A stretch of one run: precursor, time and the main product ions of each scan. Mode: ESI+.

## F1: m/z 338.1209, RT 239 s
149.066 32; 197.019 28; 215.032 55; 235.098 28; 241.085 31; 247.095 44; 258.973 30; 259.099 44; 265.104 28; 267.061 29
277.109 53; 277.156 27; 319.253 64; 321.269 40; 323.244 29; 336.163 35; 336.196 100; 338.122 58

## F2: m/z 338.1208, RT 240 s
81.071 28; 179.009 30; 193.064 31; 197.021 43; 211.076 27; 215.032 42; 229.081 32; 247.096 91; 259.093 27; 261.109 41
265.107 54; 285.076 26; 319.251 51; 320.198 28; 322.214 49; 335.197 57; 336.199 100; 338.121 82

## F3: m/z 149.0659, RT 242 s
77.042 22; 95.053 20; 103.059 6; 105.040 100; 106.044 5; 149.068 16

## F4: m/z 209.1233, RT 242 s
77.041 10; 91.058 2; 95.052 9; 99.047 3; 105.038 100; 105.075 2; 110.063 3; 149.042 2; 149.066 42; 150.073 3
156.982 5; 174.993 12; 184.975 4

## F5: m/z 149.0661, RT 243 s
77.042 19; 91.058 3; 95.053 36; 105.039 100; 106.048 8; 149.067 16

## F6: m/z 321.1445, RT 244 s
107.093 8; 116.113 13; 122.064 6; 123.047 14; 145.107 6; 161.074 6; 165.147 8; 211.077 9; 215.031 6; 231.068 7
293.082 8; 304.237 7; 305.187 10; 305.235 11; 319.137 9; 319.167 20; 319.216 12; 321.145 100

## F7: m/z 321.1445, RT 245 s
93.073 28; 116.111 35; 123.049 31; 134.105 33; 146.105 32; 151.130 54; 165.145 29; 249.156 100; 261.120 46; 276.214 36
293.088 41; 304.241 39; 305.183 56; 305.242 36; 319.131 34; 319.165 71; 319.221 42; 321.145 77

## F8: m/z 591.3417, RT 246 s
343.180 100; 344.186 55; 345.190 9; 466.253 6; 467.260 6; 468.268 10; 469.276 8; 470.281 2; 591.342 19

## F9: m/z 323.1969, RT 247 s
107.054 7; 109.050 46; 116.054 12; 166.072 11; 221.072 7; 234.081 20; 247.089 12; 249.157 36; 250.114 6; 257.119 7
262.114 44; 283.097 11; 301.112 18; 305.186 7; 321.144 6; 321.181 22; 321.228 6; 323.196 100

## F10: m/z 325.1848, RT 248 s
109.049 100; 110.052 7; 116.054 16; 156.088 7; 166.072 17; 221.073 12; 222.080 9; 227.083 8; 234.081 34; 235.094 7
242.107 10; 247.090 24; 249.157 7; 250.114 7; 262.114 69; 263.118 12; 323.196 16; 325.185 51

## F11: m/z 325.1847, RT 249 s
109.049 100; 116.054 16; 156.088 7; 166.072 16; 221.073 11; 222.080 8; 227.083 10; 234.082 33; 235.089 7; 238.078 7
242.107 11; 247.090 27; 250.113 6; 262.114 66; 263.118 9; 307.174 7; 323.197 9; 325.185 47

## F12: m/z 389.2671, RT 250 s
111.049 1; 125.103 1; 167.079 1; 177.147 2; 181.059 1; 189.120 1; 223.155 2; 227.138 2; 235.106 2; 245.151 1
247.095 2; 251.137 3; 273.114 1; 373.213 3; 387.199 1; 387.249 3; 387.289 2; 389.267 100

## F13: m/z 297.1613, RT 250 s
107.054 5; 109.068 5; 166.154 9; 179.010 8; 181.141 19; 185.092 6; 195.194 10; 197.021 16; 203.105 10; 211.074 6
215.032 16; 221.116 17; 229.085 17; 247.096 42; 265.109 13; 277.240 41; 295.206 11; 295.251 100

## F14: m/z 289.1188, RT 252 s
105.039 10; 160.119 17; 195.109 11; 203.102 20; 215.032 10; 215.092 26; 216.098 21; 219.091 13; 221.115 27; 229.083 23
229.110 13; 233.100 46; 247.095 47; 271.156 100; 272.161 34; 272.212 40; 274.228 41; 287.187 63

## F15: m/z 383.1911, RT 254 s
185.093 8; 201.090 4; 203.104 24; 204.109 4; 211.072 14; 211.152 6; 219.099 6; 221.116 36; 222.119 5; 229.084 37
247.096 100; 248.100 10; 265.107 35; 266.110 4; 363.279 5; 381.203 17; 381.239 12; 381.290 17

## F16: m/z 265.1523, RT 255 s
93.073 51; 105.073 35; 131.091 29; 133.108 48; 144.088 55; 145.110 36; 147.123 62; 152.139 30; 163.010 36; 207.193 56
215.033 36; 221.208 41; 224.134 60; 241.082 34; 249.157 100; 249.241 36; 263.138 31; 265.154 71

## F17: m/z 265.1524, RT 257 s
84.964 36; 98.990 27; 144.088 34; 145.109 27; 152.138 100; 163.011 27; 181.022 27; 181.177 26; 207.193 57; 215.034 33
221.211 33; 224.129 35; 249.158 78; 249.206 53; 249.245 69; 251.218 30; 263.223 26; 265.151 74

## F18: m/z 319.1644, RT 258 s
95.090 7; 105.038 10; 109.104 7; 149.066 12; 152.060 7; 195.158 14; 197.022 7; 203.076 100; 211.038 8; 211.084 13
215.032 11; 217.086 11; 245.087 27; 261.129 10; 303.183 8; 317.189 18; 317.236 12; 319.164 16

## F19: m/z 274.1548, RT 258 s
95.064 6; 115.057 13; 121.069 21; 123.049 17; 133.071 12; 143.055 15; 147.049 16; 149.067 14; 151.129 100; 152.132 11
161.067 20; 171.052 9; 189.062 64; 216.950 7; 234.961 30; 252.973 12; 260.164 13; 274.154 26

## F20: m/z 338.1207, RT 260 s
105.036 3; 149.066 4; 151.129 4; 152.078 4; 167.076 4; 181.061 3; 197.020 5; 215.032 6; 290.222 19; 291.222 5
294.932 5; 303.260 3; 319.240 4; 320.235 4; 321.265 7; 335.196 39; 336.200 100; 338.118 10

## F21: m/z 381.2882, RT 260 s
95.088 6; 99.048 5; 123.047 5; 145.108 4; 149.104 4; 165.142 5; 193.142 11; 211.153 20; 251.184 4; 263.134 8
263.226 11; 281.232 9; 321.178 7; 363.280 19; 364.282 7; 379.222 33; 379.275 16; 381.290 100

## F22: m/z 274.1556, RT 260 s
93.072 5; 95.063 11; 105.037 7; 115.058 4; 121.069 25; 123.048 6; 135.050 4; 149.065 8; 151.129 100; 152.131 11
161.064 4; 163.044 5; 189.062 11; 221.079 4; 234.962 27; 242.068 4; 252.972 8; 272.175 5

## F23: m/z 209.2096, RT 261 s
77.041 1; 95.064 9; 96.071 3; 105.038 25; 106.043 1; 107.089 1; 109.080 5; 139.128 8; 149.066 10; 152.137 46
153.142 5; 156.980 1; 165.146 9; 166.129 2; 166.153 2; 174.993 3; 184.976 1; 209.210 100

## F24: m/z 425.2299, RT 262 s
114.070 4; 123.046 5; 125.101 4; 189.122 3; 209.086 20; 217.117 3; 217.156 3; 227.137 8; 245.149 5; 265.117 6
293.222 5; 307.253 4; 352.169 4; 353.262 8; 423.219 11; 423.250 14; 423.296 7; 425.230 100

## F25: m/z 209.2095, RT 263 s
77.041 3; 95.062 6; 96.072 2; 105.038 36; 107.090 2; 109.080 5; 135.122 3; 138.969 1; 139.128 8; 149.065 18
152.137 46; 153.141 3; 156.980 2; 165.146 8; 166.151 3; 174.993 5; 184.977 1; 209.209 100

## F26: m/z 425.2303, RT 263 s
114.070 10; 125.102 4; 181.063 11; 182.071 13; 208.088 38; 209.088 15; 213.158 4; 227.137 8; 307.253 3; 334.160 6
335.251 4; 351.227 4; 352.171 35; 353.176 7; 353.262 6; 423.219 16; 423.246 12; 425.230 100

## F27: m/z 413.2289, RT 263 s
125.102 6; 131.091 4; 149.101 9; 197.085 3; 203.137 3; 211.100 4; 267.128 3; 273.111 3; 291.127 10; 351.158 10
393.288 3; 410.270 5; 410.304 6; 411.179 14; 411.216 13; 411.248 7; 411.300 7; 413.230 100

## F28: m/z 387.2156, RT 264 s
105.036 26; 107.090 33; 111.085 26; 125.101 50; 135.084 22; 189.124 27; 197.139 24; 198.110 46; 199.115 24; 227.138 25
231.133 28; 233.087 36; 248.112 100; 249.119 28; 287.183 24; 353.261 52; 385.234 37; 385.271 40

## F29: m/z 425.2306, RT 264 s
114.070 9; 150.096 5; 181.062 24; 182.071 26; 208.087 74; 209.088 15; 215.033 4; 227.135 4; 293.221 6; 334.158 12
351.224 6; 352.171 77; 353.172 11; 353.264 6; 422.244 4; 423.218 16; 423.253 16; 425.230 100

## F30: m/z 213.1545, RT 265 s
77.042 5; 79.057 3; 81.073 4; 84.963 6; 91.057 4; 93.074 3; 95.053 10; 105.038 100; 105.074 3; 106.042 11
107.091 6; 119.089 4; 149.019 3; 149.065 41; 175.031 4; 185.057 3; 189.050 5; 193.045 3

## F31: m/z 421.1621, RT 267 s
105.038 1; 107.090 1; 109.105 1; 114.070 2; 121.106 1; 125.101 1; 139.118 1; 149.138 2; 151.118 1; 229.080 1
229.151 1; 261.121 1; 269.184 2; 333.104 1; 335.192 1; 418.275 1; 419.258 10; 421.163 100

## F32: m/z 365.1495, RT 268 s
105.036 16; 139.117 15; 167.076 15; 179.008 22; 193.138 29; 197.020 34; 215.030 56; 217.083 19; 229.083 16; 247.097 26
287.129 41; 331.172 19; 341.109 16; 349.184 33; 363.193 77; 363.229 60; 363.275 31; 365.146 100

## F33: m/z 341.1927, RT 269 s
105.037 58; 131.006 39; 149.018 35; 151.127 14; 163.081 41; 197.020 28; 215.031 50; 229.085 14; 243.072 21; 247.095 30
253.121 14; 269.117 17; 275.222 65; 287.127 32; 293.235 100; 294.236 14; 313.104 16; 339.278 51

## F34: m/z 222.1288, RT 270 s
91.057 7; 93.072 5; 94.068 7; 105.038 7; 107.090 6; 108.086 6; 117.074 10; 118.071 4; 119.078 11; 120.084 7
122.099 4; 131.086 4; 134.101 100; 135.110 4; 145.093 5; 146.103 13; 149.022 4; 206.163 4

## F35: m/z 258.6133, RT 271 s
77.042 4; 95.053 5; 105.038 100; 106.041 9; 160.997 19; 163.082 31; 164.085 4; 179.009 40; 180.011 4; 191.067 4
193.024 4; 197.020 60; 198.024 7; 211.036 6; 215.031 82; 216.034 7; 229.046 5; 233.042 4

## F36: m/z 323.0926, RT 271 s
105.037 3; 131.006 2; 160.997 20; 179.008 40; 193.024 5; 197.020 74; 198.024 4; 211.035 9; 215.031 100; 216.034 6
229.049 6; 233.041 5; 261.118 3; 295.095 6; 304.240 2; 313.108 8; 321.179 3

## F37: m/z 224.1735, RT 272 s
91.058 7; 93.074 5; 94.070 5; 105.038 6; 107.089 8; 108.085 5; 117.075 7; 119.078 11; 120.084 6; 131.077 4
132.085 8; 134.102 100; 135.108 8; 145.094 6; 146.103 11; 173.126 4; 188.150 4; 206.162 5

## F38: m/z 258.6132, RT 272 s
77.042 3; 95.053 5; 105.038 100; 106.041 9; 112.995 3; 133.022 4; 160.998 15; 163.082 29; 164.085 4; 179.009 32
193.024 3; 197.020 50; 198.023 4; 211.036 4; 215.031 67; 216.034 7; 229.049 3; 233.043 4

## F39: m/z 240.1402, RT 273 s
77.042 4; 95.053 6; 105.038 100; 106.041 10; 163.082 23; 164.086 3

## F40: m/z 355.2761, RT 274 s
105.074 30; 107.091 24; 119.091 26; 133.106 25; 135.122 15; 145.107 29; 147.123 23; 157.107 16; 159.123 31; 171.124 16
173.140 15; 185.139 16; 199.156 17; 213.172 39; 215.031 16; 227.189 16; 241.207 15; 355.278 100

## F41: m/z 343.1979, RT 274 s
93.074 8; 105.038 62; 105.074 16; 119.090 14; 145.108 15; 147.121 10; 159.122 10; 160.998 12; 163.082 30; 179.009 39
194.089 9; 197.021 65; 209.077 12; 215.030 100; 243.070 19; 295.097 14; 296.104 8; 313.107 21

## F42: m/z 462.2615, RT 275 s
105.037 20; 179.008 8; 197.019 14; 197.091 15; 206.095 9; 209.076 10; 215.031 27; 227.135 6; 258.111 100; 259.114 7
261.120 19; 295.096 26; 313.107 20; 399.126 43; 400.131 9; 417.137 30; 418.140 7; 443.247 7

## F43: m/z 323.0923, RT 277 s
105.037 2; 160.998 22; 179.009 40; 180.012 2; 191.067 2; 197.020 74; 198.024 5; 215.031 100; 216.035 6; 233.043 4
255.065 3; 261.117 2; 295.096 8; 313.107 6

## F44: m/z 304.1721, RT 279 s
105.037 36; 160.997 21; 179.008 44; 191.065 15; 197.020 66; 209.078 13; 213.088 14; 215.030 100; 217.083 12; 229.083 19
231.098 27; 243.099 11; 247.093 30; 251.103 17; 269.115 59; 271.131 12; 287.126 75; 295.096 11

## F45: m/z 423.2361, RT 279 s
97.104 35; 105.037 29; 125.100 85; 171.108 33; 189.120 62; 197.018 45; 215.031 54; 217.151 57; 227.135 61; 245.147 80
258.110 84; 287.127 28; 295.096 43; 387.250 50; 399.122 31; 417.135 29; 420.260 51; 421.270 100

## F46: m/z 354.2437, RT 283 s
105.037 7; 135.084 7; 135.124 7; 147.120 7; 152.136 17; 179.009 10; 197.020 14; 215.032 11; 247.094 10; 283.135 9
285.072 7; 289.237 66; 290.240 10; 307.248 100; 308.249 30; 335.277 8; 352.228 17; 354.245 31

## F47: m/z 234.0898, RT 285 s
81.074 9; 98.979 9; 105.036 18; 107.076 8; 120.087 7; 158.104 8; 160.118 13; 171.041 7; 175.141 23; 176.149 21
179.007 8; 189.047 7; 197.017 10; 202.162 9; 215.030 17; 217.083 13; 231.096 7; 232.214 100

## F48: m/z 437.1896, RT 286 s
175.118 5; 235.141 11; 317.146 3; 377.169 9; 435.176 100; 435.247 5; 435.284 6; 437.186 7

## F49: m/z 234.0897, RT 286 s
105.036 12; 149.018 11; 153.027 15; 160.116 30; 171.038 33; 175.142 31; 176.149 20; 183.038 13; 189.049 38; 197.053 8
199.072 9; 201.049 13; 207.060 15; 209.054 20; 215.031 15; 217.082 8; 227.067 60; 232.212 100

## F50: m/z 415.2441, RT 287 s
83.088 19; 97.104 43; 105.036 11; 107.089 31; 125.100 100; 126.103 10; 132.014 10; 149.064 29; 171.107 43; 189.118 52
227.134 40; 230.128 26; 245.079 13; 261.118 49; 263.087 14; 413.217 10; 413.256 11; 415.239 36

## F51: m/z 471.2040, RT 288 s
227.066 29; 227.135 8; 233.085 30; 245.077 95; 245.148 7; 246.078 9; 259.099 14; 261.118 100; 262.122 20; 263.088 98
264.091 14; 283.093 11; 301.105 78; 302.109 14; 319.116 33; 355.273 18; 469.294 8; 471.203 89

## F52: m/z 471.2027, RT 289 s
227.066 24; 227.134 7; 233.085 17; 245.077 67; 245.148 6; 246.080 6; 259.095 11; 261.117 65; 262.119 8; 263.088 79
264.091 9; 281.097 6; 283.095 12; 291.120 6; 301.104 68; 302.108 12; 319.115 28; 471.202 100

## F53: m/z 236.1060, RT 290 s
105.037 69; 131.005 14; 149.016 9; 153.027 26; 163.081 19; 167.027 11; 171.038 48; 183.038 12; 189.049 66; 193.044 8
197.018 10; 197.054 9; 201.049 20; 207.059 22; 209.055 30; 215.030 12; 219.060 11; 227.065 100

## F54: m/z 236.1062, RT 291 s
95.052 9; 105.037 60; 107.088 9; 131.006 15; 149.017 12; 153.027 18; 163.081 10; 171.038 44; 175.033 12; 183.039 15
189.049 69; 197.018 9; 199.070 11; 201.049 18; 207.059 16; 209.055 33; 215.066 13; 227.066 100

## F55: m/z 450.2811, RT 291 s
97.103 13; 107.089 5; 125.099 33; 143.110 3; 153.095 6; 171.107 23; 189.117 35; 227.134 100; 228.138 15; 245.078 5
245.146 53; 246.147 7; 397.233 19; 398.237 4; 415.244 30; 416.246 8; 447.252 5; 447.280 5

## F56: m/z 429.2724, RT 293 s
97.104 8; 107.089 3; 125.100 19; 153.094 2; 171.107 7; 189.118 11; 227.134 32; 245.076 2; 245.144 15; 263.086 2
335.248 3; 353.260 5; 371.269 2; 397.234 2; 415.246 5; 427.237 8; 427.276 19; 429.273 100

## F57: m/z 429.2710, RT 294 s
105.037 2; 125.100 6; 153.096 2; 189.116 3; 227.134 6; 229.081 2; 245.144 3; 247.091 7; 259.090 2; 267.097 2
285.107 9; 353.258 2; 369.205 2; 385.201 2; 387.215 4; 426.275 2; 427.276 22; 429.272 100

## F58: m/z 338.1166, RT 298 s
95.075 53; 105.037 27; 107.089 24; 133.104 24; 150.132 100; 168.141 44; 197.018 42; 215.028 50; 231.036 35; 231.095 25
235.092 27; 247.092 25; 258.970 21; 318.246 65; 335.191 37; 336.197 77; 336.266 64; 338.117 79

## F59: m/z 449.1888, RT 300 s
139.116 2; 154.125 2; 172.137 4; 189.118 2; 193.127 2; 209.087 2; 227.132 2; 233.083 3; 234.228 2; 241.151 3
259.161 3; 333.103 17; 334.104 3; 351.220 3; 407.249 4; 447.246 6; 447.291 17; 449.188 100

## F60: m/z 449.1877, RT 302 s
121.104 2; 125.098 2; 139.115 2; 142.163 2; 189.119 2; 227.132 2; 233.084 3; 241.149 2; 245.145 2; 259.160 2
261.113 2; 278.184 1; 333.103 23; 334.105 3; 351.225 2; 447.250 6; 447.294 19; 449.188 100

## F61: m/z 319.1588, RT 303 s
107.089 3; 120.085 3; 149.064 3; 150.063 3; 170.123 3; 191.028 3; 191.063 5; 197.018 4; 197.119 15; 215.027 8
219.155 4; 247.090 6; 261.114 7; 302.254 8; 303.249 4; 317.181 3; 317.231 10; 319.159 100

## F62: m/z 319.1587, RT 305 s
95.088 3; 105.035 4; 120.085 2; 149.063 2; 165.140 2; 197.018 2; 197.051 2; 197.121 17; 203.063 2; 215.023 5
231.060 3; 239.152 3; 248.161 3; 261.116 3; 305.266 6; 317.180 3; 317.227 5; 319.158 100

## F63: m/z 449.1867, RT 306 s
105.035 13; 125.099 8; 133.067 11; 139.115 9; 149.026 20; 149.063 79; 158.122 11; 189.118 6; 227.133 10; 229.073 22
241.149 15; 245.146 9; 248.243 10; 259.158 7; 327.148 8; 447.250 16; 447.289 15; 449.188 100

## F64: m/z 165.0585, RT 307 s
77.041 20; 84.962 44; 95.052 23; 102.972 10; 105.037 100; 106.045 6; 107.075 9; 121.032 64; 163.032 5; 165.058 10

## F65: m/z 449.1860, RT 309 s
105.036 11; 107.088 4; 149.025 8; 149.063 29; 163.078 6; 193.124 4; 229.073 30; 241.143 6; 243.064 4; 261.152 5
327.147 21; 328.153 4; 429.246 3; 446.259 4; 446.328 6; 447.254 19; 447.283 25; 449.187 100

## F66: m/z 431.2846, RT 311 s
109.104 1; 119.088 1; 133.106 1; 145.104 1; 147.122 1; 159.120 1; 199.151 1; 213.168 1; 255.213 1; 273.192 1
355.270 12; 356.273 5; 357.277 3; 393.219 1; 411.230 4; 412.233 1; 429.240 6; 431.285 100

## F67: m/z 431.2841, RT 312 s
105.071 1; 125.099 1; 145.104 1; 147.120 2; 159.121 1; 199.150 1; 213.168 1; 227.183 1; 245.156 2; 355.271 16
356.273 6; 357.275 3; 393.218 1; 411.228 4; 412.231 2; 429.240 6; 429.283 2; 431.285 100

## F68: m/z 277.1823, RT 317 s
79.054 4; 81.073 7; 93.071 6; 105.036 7; 105.071 4; 107.088 7; 144.067 4; 150.064 5; 161.135 5; 171.036 4
207.057 5; 225.135 6; 234.956 17; 245.076 4; 251.097 5; 271.124 8; 275.282 6; 277.182 100

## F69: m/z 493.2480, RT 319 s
180.105 4; 227.131 2; 233.083 3; 249.115 5; 305.140 3; 357.282 3; 395.224 3; 413.243 12; 414.249 3; 431.252 19
432.259 3; 449.265 14; 450.269 4; 467.274 20; 468.283 5; 490.350 4; 491.302 12; 493.248 100

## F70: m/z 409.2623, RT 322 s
114.069 4; 161.134 2; 180.105 3; 222.155 2; 245.075 2; 249.152 2; 251.127 2; 269.139 5; 287.131 3; 293.226 2
349.176 3; 371.217 2; 391.303 2; 391.336 4; 406.272 2; 407.246 14; 407.304 4; 409.262 100

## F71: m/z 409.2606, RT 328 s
122.100 4; 147.119 2; 156.142 2; 229.078 2; 238.222 2; 269.141 7; 283.152 2; 335.194 2; 349.178 2; 353.206 3
355.264 3; 367.185 2; 371.215 2; 385.196 2; 407.209 3; 407.244 6; 407.334 2; 409.260 100

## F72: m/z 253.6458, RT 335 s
93.070 11; 105.034 28; 121.102 14; 147.116 13; 159.036 14; 159.118 16; 169.101 12; 172.105 11; 178.103 13; 187.111 25
196.114 41; 205.118 11; 206.116 28; 210.130 11; 215.123 51; 224.127 100; 233.131 13; 251.251 12

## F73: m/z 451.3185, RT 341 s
105.035 13; 145.101 21; 147.120 18; 213.168 12; 309.261 60; 325.256 46; 326.257 12; 337.253 17; 353.249 21; 355.264 41
356.269 16; 371.261 45; 373.277 18; 413.269 100; 414.274 14; 431.276 11; 449.255 31; 449.346 13

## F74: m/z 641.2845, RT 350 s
227.130 62; 245.073 9; 263.083 22; 295.225 11; 301.101 9; 331.188 13; 335.220 72; 336.225 13; 337.104 19; 337.237 24
381.132 21; 453.181 64; 454.183 20; 471.191 28; 638.344 13; 638.420 14; 639.335 25; 641.284 100

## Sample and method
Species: Homo sapiens
Mass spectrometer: impact
Sample: extract: methanol-water (1:1); material: feces; clinical group: healthy; method: C18 reverse phase, positive ESI, Bruker Maxis Impact
Data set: SEED Grants - - Fecal
